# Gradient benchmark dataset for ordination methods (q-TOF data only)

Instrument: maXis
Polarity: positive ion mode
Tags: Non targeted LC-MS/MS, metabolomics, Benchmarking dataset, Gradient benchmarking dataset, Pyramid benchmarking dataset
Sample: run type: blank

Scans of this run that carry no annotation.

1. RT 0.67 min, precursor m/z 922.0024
{"x": [140.064, 301.145, 407.001, 622.039, 781.904, 922.005], "ab": [6.1, 7.5, 5.8, 10.3, 5.5, 100.0]}

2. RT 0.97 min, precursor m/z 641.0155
{"x": [371.966, 393.973, 455.980, 517.998, 541.023, 562.008, 582.008, 602.024, 603.023, 641.009], "ab": [5.3, 7.7, 10.1, 7.8, 5.9, 9.0, 18.1, 100.0, 13.0, 8.6]}

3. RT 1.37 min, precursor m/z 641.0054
{"x": [339.226, 455.988, 518.000, 520.001, 562.016, 582.017, 602.022, 603.026, 619.928, 641.008], "ab": [9.1, 7.3, 12.9, 7.9, 6.1, 17.3, 100.0, 10.7, 5.8, 6.8]}

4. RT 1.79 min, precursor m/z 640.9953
{"x": [393.971, 455.990, 518.002, 538.015, 540.012, 562.015, 582.018, 602.024, 603.022, 604.027], "ab": [7.5, 6.5, 7.2, 6.0, 9.3, 10.5, 13.3, 100.0, 9.4, 8.5]}

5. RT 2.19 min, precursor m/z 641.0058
{"x": [393.967, 415.957, 419.152, 518.004, 538.007, 582.015, 602.023, 603.023, 622.032, 637.977], "ab": [6.0, 6.8, 5.9, 17.0, 6.4, 14.5, 100.0, 13.5, 5.8, 10.8]}

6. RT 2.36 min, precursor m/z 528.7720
{"x": [147.116, 161.129, 255.206, 256.216, 398.336, 416.354, 417.350, 479.141, 519.768, 528.771], "ab": [6.4, 21.3, 9.9, 7.2, 7.6, 38.2, 13.2, 13.0, 13.9, 100.0]}

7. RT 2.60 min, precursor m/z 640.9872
{"x": [371.950, 518.008, 540.000, 541.999, 582.025, 602.022, 603.024, 617.994, 622.039, 637.995], "ab": [7.1, 16.4, 7.6, 7.5, 11.0, 100.0, 10.8, 6.4, 7.1, 7.0]}

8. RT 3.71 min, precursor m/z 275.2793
{"x": [88.074, 98.062, 106.087, 113.059, 144.058, 173.110, 230.252, 256.265, 275.279], "ab": [53.0, 22.1, 94.4, 20.3, 20.3, 22.1, 33.2, 100.0, 58.8]}

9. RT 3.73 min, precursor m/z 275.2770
{"x": [88.075, 102.091, 106.084, 138.078, 191.085, 212.237, 230.250, 256.263, 257.266, 275.277], "ab": [28.3, 28.1, 22.9, 4.7, 9.0, 7.7, 16.4, 100.0, 14.9, 55.0]}

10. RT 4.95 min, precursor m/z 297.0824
{"x": [225.044, 227.025, 265.018, 266.998, 267.999, 268.998, 281.051, 283.030, 284.028, 285.030], "ab": [48.4, 9.5, 22.1, 62.2, 13.0, 7.8, 17.9, 100.0, 16.6, 13.5]}

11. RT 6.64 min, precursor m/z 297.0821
{"x": [225.046, 226.050, 265.016, 266.999, 267.998, 269.000, 281.048, 283.031, 284.030, 285.013], "ab": [45.8, 8.5, 8.4, 72.1, 13.4, 13.5, 21.2, 100.0, 15.8, 8.2]}

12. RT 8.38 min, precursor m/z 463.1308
{"x": [207.031, 223.064, 225.043, 226.044, 227.038, 281.051, 285.013, 299.061, 300.061, 301.059], "ab": [9.7, 56.1, 99.5, 24.1, 12.7, 11.4, 15.2, 100.0, 25.7, 12.1]}

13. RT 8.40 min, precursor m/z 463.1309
{"x": [167.055, 207.032, 223.063, 225.043, 226.042, 281.052, 285.011, 299.061, 300.062, 301.059], "ab": [10.3, 9.2, 46.3, 94.6, 16.4, 12.0, 14.8, 100.0, 24.5, 11.7]}

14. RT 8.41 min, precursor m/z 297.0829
{"x": [225.043, 226.044, 227.027, 265.020, 266.998, 268.001, 281.049, 283.032, 284.027, 285.030], "ab": [56.6, 14.3, 12.5, 25.0, 59.3, 18.4, 18.7, 100.0, 21.8, 15.9]}

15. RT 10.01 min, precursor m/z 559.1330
{"x": [223.065, 224.069, 225.047, 226.052, 227.038, 283.029, 299.059, 301.057, 357.060, 559.132], "ab": [3.1, 5.1, 4.6, 2.0, 2.5, 2.1, 2.7, 6.7, 3.8, 100.0]}

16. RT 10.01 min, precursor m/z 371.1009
{"x": [225.044, 267.002, 268.980, 281.049, 283.032, 285.008, 286.010, 287.006, 299.062, 303.020], "ab": [14.2, 38.4, 22.6, 14.3, 20.3, 100.0, 18.4, 13.8, 51.4, 27.4]}

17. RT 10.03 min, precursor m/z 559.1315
{"x": [223.062, 225.051, 226.044, 227.040, 286.010, 287.008, 299.061, 301.059, 357.068, 559.130], "ab": [2.8, 4.5, 2.2, 2.5, 2.2, 2.0, 2.6, 4.7, 3.4, 100.0]}

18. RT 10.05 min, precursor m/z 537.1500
{"x": [223.063, 225.043, 266.999, 285.010, 286.011, 299.062, 300.064, 303.020, 355.069, 356.071], "ab": [58.2, 75.0, 16.3, 88.0, 20.2, 76.2, 24.1, 21.1, 100.0, 29.8]}

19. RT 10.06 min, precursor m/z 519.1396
{"x": [167.055, 225.041, 239.094, 281.053, 283.034, 299.062, 300.061, 301.058, 344.975, 345.979], "ab": [60.6, 18.6, 12.1, 12.0, 14.6, 100.0, 24.7, 18.0, 16.9, 11.4]}

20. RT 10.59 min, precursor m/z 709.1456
{"x": [123.117, 134.984, 450.358, 551.322, 575.505, 597.483, 706.521, 709.152], "ab": [7.0, 14.0, 6.3, 4.9, 6.2, 18.2, 5.6, 100.0]}

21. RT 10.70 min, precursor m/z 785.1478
{"x": [184.046, 184.074, 185.077, 785.150], "ab": [4.6, 100.0, 6.2, 29.0]}

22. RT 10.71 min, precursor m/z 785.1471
{"x": [184.073, 185.075, 785.150], "ab": [100.0, 10.0, 64.0]}

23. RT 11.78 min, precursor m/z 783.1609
{"x": [184.073, 185.075, 783.173], "ab": [100.0, 5.5, 11.3]}

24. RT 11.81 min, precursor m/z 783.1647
{"x": [146.980, 184.073, 783.165], "ab": [4.9, 100.0, 26.7]}

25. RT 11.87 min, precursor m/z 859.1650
{"x": [307.154, 355.069, 357.045, 359.031, 859.160], "ab": [4.7, 6.0, 5.9, 5.1, 100.0]}

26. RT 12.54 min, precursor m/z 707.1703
{"x": [134.979, 225.061, 299.061, 355.068, 356.072, 357.067, 359.030, 361.030, 597.486, 707.168], "ab": [5.8, 4.3, 5.1, 4.3, 4.5, 8.3, 4.3, 5.2, 8.2, 100.0]}

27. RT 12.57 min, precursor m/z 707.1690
{"x": [223.064, 299.062, 301.060, 355.071, 356.070, 357.068, 359.032, 360.029, 361.025, 707.169], "ab": [3.3, 3.2, 3.0, 5.1, 3.5, 5.9, 2.5, 2.5, 3.7, 100.0]}

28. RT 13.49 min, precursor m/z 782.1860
{"x": [184.074, 287.005, 299.059, 355.076, 356.067, 357.068, 358.066, 360.030, 371.099, 782.193], "ab": [34.4, 7.2, 9.7, 6.8, 5.6, 17.9, 6.4, 5.3, 5.4, 100.0]}

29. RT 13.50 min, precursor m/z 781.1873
{"x": [223.064, 299.063, 301.059, 355.071, 356.069, 357.067, 359.031, 361.027, 373.102, 781.189], "ab": [10.3, 9.9, 9.0, 17.7, 14.1, 19.2, 6.6, 6.6, 6.6, 100.0]}

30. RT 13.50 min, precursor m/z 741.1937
{"x": [167.055, 225.043, 239.095, 299.062, 300.063, 344.977, 355.071, 359.029, 360.029, 415.038], "ab": [42.6, 24.3, 34.6, 100.0, 28.7, 17.6, 15.0, 54.1, 18.1, 22.7]}

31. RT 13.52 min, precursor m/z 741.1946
{"x": [167.055, 225.043, 239.095, 281.053, 299.062, 300.063, 344.977, 359.028, 360.028, 415.037], "ab": [48.2, 23.4, 35.8, 14.1, 100.0, 26.2, 16.0, 53.4, 17.5, 19.0]}

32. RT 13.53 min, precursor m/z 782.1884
{"x": [299.063, 300.063, 301.060, 355.068, 356.070, 357.069, 358.069, 361.028, 372.102, 782.188], "ab": [7.6, 4.8, 5.7, 6.4, 8.7, 13.7, 7.5, 7.6, 4.5, 100.0]}

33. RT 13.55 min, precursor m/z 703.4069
{"x": [483.232, 497.277, 498.277, 575.500, 645.368, 646.364, 671.380, 672.381, 689.396, 703.411], "ab": [13.6, 19.7, 11.9, 20.4, 25.7, 12.8, 100.0, 33.2, 22.9, 87.4]}

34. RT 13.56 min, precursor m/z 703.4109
{"x": [228.149, 483.232, 497.279, 645.371, 646.370, 671.383, 672.387, 673.390, 689.390, 703.409], "ab": [13.5, 14.9, 12.0, 28.8, 14.2, 100.0, 41.5, 12.2, 16.1, 74.9]}

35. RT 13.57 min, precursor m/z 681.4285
{"x": [481.216, 495.266, 513.240, 514.240, 535.295, 537.276, 569.301, 570.302, 591.360, 625.369], "ab": [38.8, 17.7, 100.0, 21.1, 23.4, 41.5, 76.7, 32.4, 20.9, 39.3]}

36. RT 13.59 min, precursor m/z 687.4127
{"x": [239.235, 263.233, 313.273, 575.507, 576.449, 576.502, 685.434, 687.413], "ab": [4.9, 4.8, 9.2, 34.4, 5.3, 11.8, 100.0, 52.5]}

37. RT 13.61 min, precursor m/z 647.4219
{"x": [367.106, 423.169, 479.235, 480.238, 535.245, 535.297, 536.299, 591.355, 592.358, 647.422], "ab": [3.0, 8.3, 15.0, 4.7, 3.0, 10.3, 5.3, 3.8, 4.0, 100.0]}

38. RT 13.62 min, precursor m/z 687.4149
{"x": [95.087, 135.119, 169.027, 239.236, 263.236, 353.168, 575.506, 576.508, 685.431, 687.414], "ab": [1.8, 1.6, 2.9, 1.8, 1.6, 1.6, 13.7, 5.2, 27.0, 100.0]}

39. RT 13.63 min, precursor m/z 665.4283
{"x": [383.143, 439.202, 440.205, 495.267, 496.269, 497.246, 551.329, 552.333, 591.360, 607.385], "ab": [12.5, 39.7, 11.2, 100.0, 37.8, 16.5, 51.6, 11.9, 25.7, 19.4]}

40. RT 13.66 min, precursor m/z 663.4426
{"x": [383.144, 439.202, 440.208, 495.264, 496.270, 551.328, 552.334, 591.360, 607.392, 608.385], "ab": [9.0, 27.5, 8.8, 100.0, 35.9, 45.2, 15.3, 5.1, 20.1, 12.0]}

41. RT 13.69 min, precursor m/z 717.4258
{"x": [402.291, 481.241, 497.284, 669.405, 670.406, 671.413, 702.405, 703.407, 704.407, 717.420], "ab": [16.4, 13.2, 23.0, 78.3, 50.0, 14.4, 100.0, 49.6, 12.9, 12.5]}

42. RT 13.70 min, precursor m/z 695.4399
{"x": [423.173, 479.235, 480.239, 509.244, 535.296, 536.297, 591.357, 592.366, 647.419, 648.421], "ab": [15.8, 42.2, 10.5, 12.1, 100.0, 33.2, 99.2, 28.0, 63.6, 22.8]}

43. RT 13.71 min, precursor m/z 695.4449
{"x": [423.168, 479.234, 480.240, 509.245, 535.296, 536.298, 591.357, 592.362, 647.420, 648.425], "ab": [13.2, 51.1, 15.7, 14.8, 100.0, 31.1, 75.6, 26.7, 62.1, 24.0]}

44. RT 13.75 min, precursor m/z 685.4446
{"x": [109.101, 169.027, 237.105, 263.240, 426.154, 537.280, 571.474, 575.509, 576.500, 685.436], "ab": [5.1, 10.5, 5.2, 5.6, 6.2, 5.3, 10.8, 26.5, 9.6, 100.0]}

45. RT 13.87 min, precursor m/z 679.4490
{"x": [493.249, 495.266, 513.242, 549.316, 550.321, 551.323, 605.377, 606.377, 661.439, 662.440], "ab": [42.8, 33.8, 16.1, 100.0, 25.8, 16.8, 46.9, 28.3, 45.4, 24.1]}

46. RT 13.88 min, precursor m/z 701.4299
{"x": [149.136, 209.078, 371.179, 395.187, 573.485, 575.497, 671.385, 672.391, 699.433, 701.430], "ab": [0.5, 0.6, 0.5, 0.7, 1.3, 1.2, 1.2, 0.5, 0.9, 100.0]}

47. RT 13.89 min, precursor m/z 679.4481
{"x": [437.187, 493.251, 494.250, 495.263, 549.313, 550.314, 605.376, 606.380, 661.438, 662.444], "ab": [15.6, 55.8, 17.5, 22.8, 93.0, 45.0, 100.0, 44.9, 50.6, 25.0]}

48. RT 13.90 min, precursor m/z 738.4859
{"x": [439.205, 495.270, 511.261, 512.264, 567.322, 568.333, 623.382, 624.387, 679.447, 680.448], "ab": [20.4, 28.8, 72.3, 25.6, 100.0, 47.5, 80.6, 30.7, 58.7, 37.5]}

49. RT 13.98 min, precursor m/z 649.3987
{"x": [331.110, 363.173, 387.171, 388.176, 481.214, 495.258, 537.272, 538.274, 593.336, 594.342], "ab": [23.3, 42.5, 45.2, 51.5, 36.1, 26.2, 100.0, 36.5, 46.6, 27.8]}

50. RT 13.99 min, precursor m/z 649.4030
{"x": [331.114, 363.172, 387.173, 481.214, 495.268, 537.275, 538.283, 593.334, 594.346, 649.399], "ab": [38.7, 39.6, 73.7, 33.7, 26.4, 100.0, 35.1, 51.8, 30.2, 28.4]}

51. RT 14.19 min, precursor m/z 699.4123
{"x": [99.068, 119.081, 181.083, 253.103, 575.515, 699.415], "ab": [3.7, 3.7, 5.2, 3.4, 5.1, 100.0]}

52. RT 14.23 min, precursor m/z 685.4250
{"x": [97.098, 152.079, 153.055, 169.029, 263.233, 575.502, 576.506, 665.486, 685.435], "ab": [2.8, 2.8, 2.8, 6.2, 4.2, 14.1, 4.9, 3.0, 100.0]}

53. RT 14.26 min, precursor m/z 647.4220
{"x": [423.165, 479.231, 480.239, 535.299, 536.298, 537.276, 591.358, 592.369, 593.347, 647.421], "ab": [15.5, 42.6, 18.1, 100.0, 40.7, 14.4, 67.2, 37.5, 10.9, 62.2]}

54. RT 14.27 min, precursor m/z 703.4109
{"x": [439.201, 483.222, 645.356, 671.381, 672.389, 673.395, 685.398, 686.401, 701.430, 703.418], "ab": [6.4, 12.5, 11.8, 100.0, 28.9, 7.4, 7.5, 8.3, 32.2, 20.6]}

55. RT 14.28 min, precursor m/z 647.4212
{"x": [423.174, 479.234, 480.238, 535.297, 536.300, 537.307, 591.357, 592.362, 593.363, 647.422], "ab": [18.5, 51.2, 21.4, 99.4, 37.0, 8.4, 100.0, 39.4, 9.7, 93.1]}

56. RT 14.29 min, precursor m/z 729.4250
{"x": [535.291, 591.360, 647.423, 648.425, 649.427, 683.410, 685.432, 686.438, 687.462, 729.426], "ab": [7.2, 16.5, 33.5, 18.0, 7.8, 8.0, 22.6, 11.9, 5.5, 100.0]}

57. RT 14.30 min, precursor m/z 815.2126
{"x": [167.055, 225.045, 239.096, 240.097, 285.010, 299.061, 300.064, 355.070, 356.074, 359.026], "ab": [36.9, 33.8, 74.3, 18.1, 27.9, 68.6, 20.1, 100.0, 34.9, 28.6]}

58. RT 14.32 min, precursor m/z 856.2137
{"x": [223.063, 299.063, 300.064, 355.071, 356.070, 357.070, 358.070, 359.029, 360.028, 361.026], "ab": [45.9, 50.8, 41.5, 74.8, 89.3, 100.0, 61.6, 48.4, 42.0, 60.3]}

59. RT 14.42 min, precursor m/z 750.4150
{"x": [709.309, 709.379, 710.393, 711.387, 712.380], "ab": [7.4, 100.0, 34.1, 43.5, 10.8]}

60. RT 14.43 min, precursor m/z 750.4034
{"x": [709.259, 709.296, 709.380, 710.383, 711.377, 712.371], "ab": [5.9, 4.4, 100.0, 46.1, 51.2, 10.7]}

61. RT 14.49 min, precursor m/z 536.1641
{"x": [167.053, 223.064, 281.049, 282.277, 299.061, 300.061, 359.028, 381.801, 415.036, 426.809], "ab": [32.8, 11.5, 20.4, 32.4, 100.0, 23.0, 13.7, 13.8, 12.7, 14.2]}

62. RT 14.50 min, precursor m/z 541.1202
{"x": [256.266, 257.264, 282.288, 283.269, 284.292, 299.064, 300.058, 301.059, 311.294, 541.119], "ab": [18.5, 4.4, 5.3, 11.5, 8.0, 11.0, 5.9, 9.8, 17.8, 100.0]}

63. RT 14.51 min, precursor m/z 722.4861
{"x": [439.197, 495.263, 496.275, 551.326, 552.328, 607.389, 608.390, 663.447, 664.447, 685.431], "ab": [17.0, 100.0, 25.2, 87.2, 40.4, 81.6, 27.7, 50.6, 17.8, 27.3]}

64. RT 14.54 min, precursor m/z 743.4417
{"x": [95.079, 179.066, 181.079, 225.040, 336.183, 338.159, 549.315, 702.399, 741.454, 743.440], "ab": [5.2, 5.8, 11.3, 5.5, 5.3, 7.7, 5.0, 11.4, 12.8, 100.0]}

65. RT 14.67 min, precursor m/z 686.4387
{"x": [109.095, 177.086, 211.100, 216.042, 264.238, 313.269, 571.471, 575.504, 686.437], "ab": [3.4, 3.8, 4.4, 3.6, 3.9, 4.1, 3.6, 14.4, 100.0]}

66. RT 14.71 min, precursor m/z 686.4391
{"x": [107.080, 169.019, 195.097, 211.057, 284.096, 313.272, 379.169, 575.500, 576.519, 686.436], "ab": [5.2, 7.7, 5.7, 5.2, 5.0, 8.8, 5.6, 21.9, 14.0, 100.0]}

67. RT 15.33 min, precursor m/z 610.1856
{"x": [167.056, 239.094, 240.098, 285.009, 286.010, 299.061, 300.060, 355.070, 356.069, 357.065], "ab": [28.3, 51.2, 23.2, 34.3, 18.0, 52.4, 20.1, 100.0, 38.5, 17.1]}

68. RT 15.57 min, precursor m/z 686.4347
{"x": [134.973, 179.066, 233.154, 686.440], "ab": [3.0, 3.3, 2.9, 100.0]}

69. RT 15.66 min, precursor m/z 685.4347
{"x": [685.244, 685.435], "ab": [0.7, 100.0]}

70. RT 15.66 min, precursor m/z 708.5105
{"x": [439.204, 495.265, 496.268, 551.331, 552.329, 553.334, 607.390, 608.392, 663.452, 664.460], "ab": [20.6, 94.9, 29.8, 100.0, 34.8, 8.0, 85.6, 40.3, 47.5, 21.4]}

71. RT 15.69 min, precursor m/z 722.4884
{"x": [439.199, 495.261, 496.271, 551.331, 552.333, 607.392, 608.391, 663.451, 685.436], "ab": [7.4, 27.6, 7.5, 21.1, 9.5, 15.2, 8.8, 10.0, 100.0]}

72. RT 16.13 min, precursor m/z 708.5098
{"x": [134.982, 439.200, 495.265, 496.266, 551.328, 552.335, 607.390, 608.392, 663.448, 664.456], "ab": [9.1, 19.9, 76.5, 16.8, 100.0, 36.2, 59.2, 21.7, 25.1, 22.9]}

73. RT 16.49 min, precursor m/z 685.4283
{"x": [181.086, 209.082, 213.013, 271.114, 283.156, 367.000, 379.181, 685.433], "ab": [1.7, 1.6, 1.3, 1.8, 1.4, 1.3, 1.2, 100.0]}

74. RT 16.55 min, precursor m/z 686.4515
{"x": [684.427, 684.639, 686.442], "ab": [4.0, 3.4, 100.0]}

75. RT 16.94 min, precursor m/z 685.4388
{"x": [197.074, 263.139, 295.144, 683.627, 685.435], "ab": [2.1, 1.3, 1.3, 1.3, 100.0]}
